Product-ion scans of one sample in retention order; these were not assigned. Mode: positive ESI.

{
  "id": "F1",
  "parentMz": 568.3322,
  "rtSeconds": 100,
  "Mz": [184.0717, 313.2726, 459.2455, 478.3272, 496.3375, 509.2592, 517.3672, 518.3195, 554.3936, 568.3321],
  "i": [19, 4, 33, 7, 100, 6, 4, 55, 5, 24]
}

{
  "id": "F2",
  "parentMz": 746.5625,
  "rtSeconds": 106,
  "Mz": [133.0852, 177.1114, 221.1375, 503.3041, 547.3313, 702.5334, 729.5331, 744.1750, 746.5608],
  "i": [3, 2, 1, 2, 13, 11, 1, 1, 100]
}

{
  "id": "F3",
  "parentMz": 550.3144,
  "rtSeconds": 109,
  "Mz": [119.0848, 124.9990, 184.0729, 339.2877, 504.3418, 522.3536, 533.2865, 550.3116],
  "i": [3, 2, 49, 3, 14, 100, 4, 3]
}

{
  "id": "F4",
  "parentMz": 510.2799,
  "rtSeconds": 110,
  "Mz": [124.9997, 184.0728, 229.0014, 235.1478, 331.1435, 429.3175, 435.1684, 465.2165, 477.2143, 492.3426, 510.2791],
  "i": [3, 100, 3, 7, 4, 40, 6, 3, 4, 4, 2]
}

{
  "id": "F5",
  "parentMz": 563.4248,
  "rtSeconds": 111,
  "Mz": [339.2494, 485.2614, 501.2367, 544.3367, 549.2806, 560.3096, 563.4260],
  "i": [30, 15, 11, 25, 2, 64, 100]
}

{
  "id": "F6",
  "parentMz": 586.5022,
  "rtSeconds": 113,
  "Mz": [225.1827, 245.2235, 263.2354, 281.2455, 299.2558, 317.2669, 339.2887, 361.2345, 425.2638, 469.2872, 487.1975, 504.3465, 523.4348, 528.3594, 528.4286, 586.5020],
  "i": [3, 2, 4, 7, 15, 9, 4, 2, 4, 38, 8, 2, 3, 100, 5, 48]
}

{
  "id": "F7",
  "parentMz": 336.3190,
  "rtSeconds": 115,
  "Mz": [89.0595, 123.1159, 133.0843, 135.1189, 151.0959, 169.1588, 298.2733, 301.2861, 319.2835],
  "i": [8, 2, 7, 2, 100, 2, 6, 2, 16]
}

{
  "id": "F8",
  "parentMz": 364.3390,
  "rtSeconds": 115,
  "Mz": [133.0863, 151.0958, 169.1566, 298.2721, 301.2875, 319.2866, 336.1839, 336.3228],
  "i": [3, 100, 3, 9, 7, 34, 2, 37]
}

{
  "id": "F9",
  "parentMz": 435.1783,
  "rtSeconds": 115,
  "Mz": [117.0109, 135.0196, 147.0202, 151.0959, 159.0185, 165.0288, 169.1569, 183.0414, 196.1257, 198.9940, 229.0002, 298.2372, 298.2729, 301.2895, 319.2842, 336.3164, 347.1761, 364.2238, 364.2575, 364.3232, 364.3424, 379.1073],
  "i": [9, 6, 10, 100, 4, 27, 4, 30, 3, 3, 58, 4, 13, 4, 62, 59, 2, 2, 3, 3, 19, 14]
}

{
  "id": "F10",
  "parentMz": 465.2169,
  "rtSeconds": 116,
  "Mz": [119.0856, 131.0867, 147.0202, 147.0328, 151.0956, 159.0185, 165.0311, 183.0423, 185.0748, 197.0698, 198.9909, 213.0563, 220.1244, 223.1476, 225.0677, 229.0015, 235.1468, 236.1554, 237.1615, 259.0110, 281.1074, 298.2709, 299.1204, 301.2889, 313.1321, 319.2851, 331.1431, 336.3190, 364.3407, 379.1049, 417.1593, 430.3386, 435.1678, 435.1948, 435.2688, 435.3509],
  "i": [17, 5, 10, 4, 39, 4, 36, 32, 4, 7, 3, 3, 13, 12, 8, 71, 85, 3, 21, 6, 3, 8, 3, 10, 3, 58, 36, 49, 22, 15, 3, 4, 100, 4, 4, 6]
}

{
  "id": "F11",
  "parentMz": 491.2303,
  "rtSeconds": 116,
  "Mz": [117.0088, 147.0205, 165.0309, 181.0267, 183.0411, 184.0726, 211.1294, 229.0019, 235.1484, 240.0994, 308.2953, 331.1454, 336.3240, 339.2886, 379.1056, 435.1683, 462.2978, 465.3651, 480.3103, 480.3409, 491.2321],
  "i": [3, 4, 12, 2, 17, 4, 2, 40, 7, 2, 3, 5, 3, 31, 7, 97, 10, 2, 39, 100, 10]
}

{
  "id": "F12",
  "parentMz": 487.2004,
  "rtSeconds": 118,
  "Mz": [219.0531, 353.1262, 413.3387, 431.3109, 449.2019, 449.3395, 449.3647, 487.1992],
  "i": [9, 2, 3, 100, 3, 2, 13, 27]
}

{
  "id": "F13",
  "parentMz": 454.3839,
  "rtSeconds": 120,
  "Mz": [149.0225, 149.0987, 151.0736, 165.0902, 177.0909, 179.1110, 293.2200, 307.2286, 321.2435, 376.2883, 376.3167, 391.3553, 409.3054, 409.3312, 454.3811],
  "i": [3, 2, 11, 6, 6, 4, 2, 6, 4, 3, 100, 2, 4, 29, 9]
}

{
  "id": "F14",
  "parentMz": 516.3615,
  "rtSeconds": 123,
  "Mz": [133.0844, 177.1105, 239.1501, 283.1735, 457.2895, 465.3749, 482.3591, 482.4008, 516.3594],
  "i": [3, 5, 3, 56, 8, 17, 14, 100, 23]
}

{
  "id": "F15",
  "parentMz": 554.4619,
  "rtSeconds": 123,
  "Mz": [133.0847, 177.1105, 184.0736, 283.1742, 327.2017, 327.2893, 333.2946, 413.2598, 451.2190, 457.1498, 457.2862, 465.3758, 482.3533, 482.4021, 496.3372, 509.1823, 513.2078, 516.3599, 554.4604],
  "i": [4, 2, 2, 34, 9, 3, 2, 4, 5, 2, 28, 20, 10, 100, 7, 4, 5, 68, 60]
}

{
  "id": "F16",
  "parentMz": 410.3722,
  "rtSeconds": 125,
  "Mz": [59.0622, 147.1162, 251.2000, 297.1191, 317.2810, 335.2917, 336.2873, 336.3279, 352.3210, 353.1843, 353.3145, 353.3274, 357.2965, 374.3026, 410.3714],
  "i": [59, 15, 3, 7, 26, 85, 4, 9, 100, 60, 4, 15, 2, 77, 24]
}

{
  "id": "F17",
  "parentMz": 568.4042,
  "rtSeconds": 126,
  "Mz": [119.0852, 133.0646, 184.0714, 263.1263, 307.1156, 397.1980, 411.1769, 510.3531, 511.3563, 531.2717, 548.3008, 548.3646],
  "i": [14, 5, 2, 13, 3, 10, 6, 9, 6, 100, 20, 5]
}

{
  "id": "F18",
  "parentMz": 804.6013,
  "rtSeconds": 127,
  "Mz": [133.0852, 397.1980, 531.2722, 570.4597, 576.3280, 589.3246, 591.3537, 804.6006],
  "i": [5, 2, 23, 3, 32, 100, 7, 65]
}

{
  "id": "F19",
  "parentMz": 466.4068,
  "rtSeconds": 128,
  "Mz": [239.1474, 421.3509, 438.3768, 443.3322, 466.4079],
  "i": [9, 8, 15, 100, 13]
}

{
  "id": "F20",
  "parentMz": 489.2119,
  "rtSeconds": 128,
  "Mz": [147.0196, 165.0302, 175.0143, 239.1467, 241.0622, 321.0277, 377.0894, 403.3610, 413.3369, 421.3501, 431.3530, 433.1518, 438.3770, 443.3315, 449.3589, 466.4070, 489.2145],
  "i": [15, 9, 3, 5, 2, 34, 90, 2, 3, 8, 2, 58, 17, 100, 2, 26, 51]
}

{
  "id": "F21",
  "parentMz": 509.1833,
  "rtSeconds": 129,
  "Mz": [147.0193, 165.0298, 175.0149, 184.0714, 241.0612, 254.9806, 279.1121, 321.0269, 377.0884, 379.0957, 381.0860, 421.3484, 433.1514, 436.1560, 437.1487, 438.3740, 443.3304, 466.4046, 489.2139, 489.3578, 492.2243, 493.2086, 509.1829],
  "i": [8, 9, 3, 2, 4, 3, 3, 40, 100, 4, 3, 5, 59, 3, 5, 9, 50, 13, 49, 16, 6, 4, 8]
}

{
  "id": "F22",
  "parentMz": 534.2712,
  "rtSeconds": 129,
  "Mz": [244.9958, 321.0277, 377.0894, 433.1523, 443.3327, 475.2657, 478.2094, 489.2134, 489.3607, 509.1829, 509.3751, 534.2716],
  "i": [4, 9, 26, 100, 7, 3, 3, 12, 2, 4, 8, 48]
}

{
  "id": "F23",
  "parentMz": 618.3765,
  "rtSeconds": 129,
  "Mz": [88.1128, 244.9966, 321.0281, 377.0898, 433.1517, 443.3293, 475.2650, 478.2112, 489.2123, 493.2087, 509.3761, 531.2739, 534.2718, 534.3403, 618.3755],
  "i": [31, 2, 4, 11, 53, 2, 2, 1, 4, 2, 2, 1, 25, 5, 100]
}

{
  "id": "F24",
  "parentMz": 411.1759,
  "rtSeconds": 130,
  "Mz": [57.0696, 59.0624, 60.0721, 133.0625, 328.1873],
  "i": [3, 35, 6, 100, 15]
}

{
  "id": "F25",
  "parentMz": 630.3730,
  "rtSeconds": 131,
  "Mz": [119.0856, 146.9816, 327.2880, 473.2627, 510.3530, 531.2720, 532.2745, 532.3345, 630.3745],
  "i": [2, 2, 6, 60, 13, 2, 19, 100, 9]
}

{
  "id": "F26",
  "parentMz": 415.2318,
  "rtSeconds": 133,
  "Mz": [195.1219, 313.2031, 331.2125, 377.3238, 394.3533, 399.3061],
  "i": [18, 7, 8, 15, 10, 100]
}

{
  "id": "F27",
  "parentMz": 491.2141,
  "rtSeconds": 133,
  "Mz": [195.1206, 313.2038, 331.2140, 355.2468, 373.2635, 377.3247, 394.3507, 399.3062, 415.2787],
  "i": [13, 15, 17, 4, 3, 18, 8, 100, 8]
}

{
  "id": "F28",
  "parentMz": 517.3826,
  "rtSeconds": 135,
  "Mz": [147.0191, 165.0314, 175.0154, 223.0517, 237.1459, 241.0629, 279.1092, 302.2433, 313.2035, 321.0288, 331.2153, 335.1781, 355.2814, 373.2582, 375.9121, 377.0916, 381.0814, 433.1537, 437.1492, 489.2161, 506.2415, 506.3523, 506.3867, 517.3821],
  "i": [7, 6, 3, 2, 3, 4, 2, 5, 5, 44, 5, 5, 26, 2, 2, 100, 2, 65, 5, 79, 14, 4, 2, 16]
}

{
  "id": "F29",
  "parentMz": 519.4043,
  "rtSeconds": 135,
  "Mz": [147.0216, 165.0294, 237.1461, 239.1656, 241.0612, 271.2073, 279.1129, 302.2461, 313.2061, 321.0286, 321.2484, 331.2150, 335.1825, 355.2477, 355.2815, 373.2459, 373.2696, 377.0900, 433.1528, 433.1822, 437.1440, 437.1591, 489.2147, 501.4102, 506.2437, 506.3605, 517.3809, 517.4184, 519.4020],
  "i": [3, 5, 5, 3, 2, 2, 4, 3, 6, 42, 2, 5, 3, 3, 22, 3, 3, 80, 56, 3, 3, 3, 100, 2, 16, 3, 25, 4, 27]
}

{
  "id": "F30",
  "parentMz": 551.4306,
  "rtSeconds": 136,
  "Mz": [119.0858, 133.0647, 263.1267, 307.1161, 397.2012, 411.1784, 531.2732, 534.2870, 548.3030, 551.4347],
  "i": [15, 6, 13, 3, 9, 5, 100, 5, 11, 2]
}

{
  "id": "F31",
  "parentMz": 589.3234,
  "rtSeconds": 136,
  "Mz": [59.0630, 119.0850, 133.0642, 263.1267, 307.1161, 397.2012, 411.1805, 531.2736, 534.2872, 548.2987, 576.3304, 589.3260],
  "i": [21, 3, 2, 9, 2, 7, 3, 59, 2, 3, 52, 100]
}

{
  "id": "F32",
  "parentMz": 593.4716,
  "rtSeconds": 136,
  "Mz": [263.1267, 397.2015, 411.1802, 531.2732, 548.2961, 576.3279, 589.3258, 589.4266, 593.4664],
  "i": [3, 4, 3, 37, 2, 33, 100, 18, 5]
}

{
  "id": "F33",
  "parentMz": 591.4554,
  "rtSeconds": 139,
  "Mz": [59.0621, 184.0730, 339.2498, 506.3566, 524.3692, 591.4558],
  "i": [3, 53, 3, 6, 100, 33]
}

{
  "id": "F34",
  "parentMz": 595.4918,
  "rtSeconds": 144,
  "Mz": [133.0863, 177.1115, 327.2003, 523.4197, 540.4445, 559.4700, 560.4756, 577.4810, 595.4860],
  "i": [3, 3, 35, 9, 100, 4, 3, 9, 6]
}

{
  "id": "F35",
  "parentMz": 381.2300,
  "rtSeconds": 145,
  "Mz": [56.9659, 119.0839, 137.0202, 233.0284, 300.2890, 321.2038, 327.0724, 327.2240, 339.2192, 357.2304],
  "i": [2, 2, 4, 2, 9, 19, 3, 100, 74, 13]
}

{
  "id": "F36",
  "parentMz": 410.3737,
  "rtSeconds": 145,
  "Mz": [59.0631, 153.0703, 243.1235, 300.2876, 321.2217, 327.0792, 327.2272, 339.2177, 339.2529, 357.2299, 381.2179, 381.2635, 410.3731],
  "i": [14, 6, 2, 17, 7, 11, 100, 69, 5, 12, 5, 19, 4]
}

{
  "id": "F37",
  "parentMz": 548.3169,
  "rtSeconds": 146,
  "Mz": [119.0849, 133.0639, 235.1476, 243.0998, 263.1264, 279.1230, 300.2889, 307.1150, 327.2257, 339.2206, 381.2681, 397.1989, 411.1760, 472.3020, 488.2823, 489.2819, 531.2717, 531.3782],
  "i": [41, 11, 4, 2, 10, 2, 3, 4, 10, 6, 5, 10, 6, 5, 3, 15, 100, 16]
}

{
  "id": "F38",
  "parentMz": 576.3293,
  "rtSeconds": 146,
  "Mz": [119.0846, 133.0646, 235.1465, 263.1268, 307.1167, 327.2237, 381.2649, 397.1991, 411.1776, 488.2788, 489.2818, 531.2717, 531.3745, 548.3000, 548.3563, 576.3279],
  "i": [13, 5, 3, 9, 5, 3, 2, 11, 6, 5, 19, 100, 7, 7, 45, 14]
}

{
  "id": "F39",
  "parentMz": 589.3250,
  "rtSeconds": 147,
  "Mz": [59.0626, 235.1483, 263.1275, 307.1148, 327.2220, 397.1992, 411.1790, 472.3068, 488.2831, 489.2827, 531.2714, 531.3812, 548.2982, 548.3552, 548.4352, 576.3294, 576.4152, 576.4698, 589.3245],
  "i": [13, 2, 8, 4, 3, 9, 9, 3, 4, 16, 100, 6, 3, 41, 3, 25, 2, 5, 42]
}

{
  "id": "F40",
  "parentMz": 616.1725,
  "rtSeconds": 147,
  "Mz": [263.1262, 397.1983, 411.1750, 489.2838, 531.2706, 548.2965, 548.3571, 557.1566, 576.3251, 589.3242, 589.4274, 616.1726],
  "i": [2, 4, 3, 7, 41, 2, 17, 3, 10, 30, 100, 25]
}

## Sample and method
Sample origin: Homo sapiens
Sample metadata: material: plasma
Data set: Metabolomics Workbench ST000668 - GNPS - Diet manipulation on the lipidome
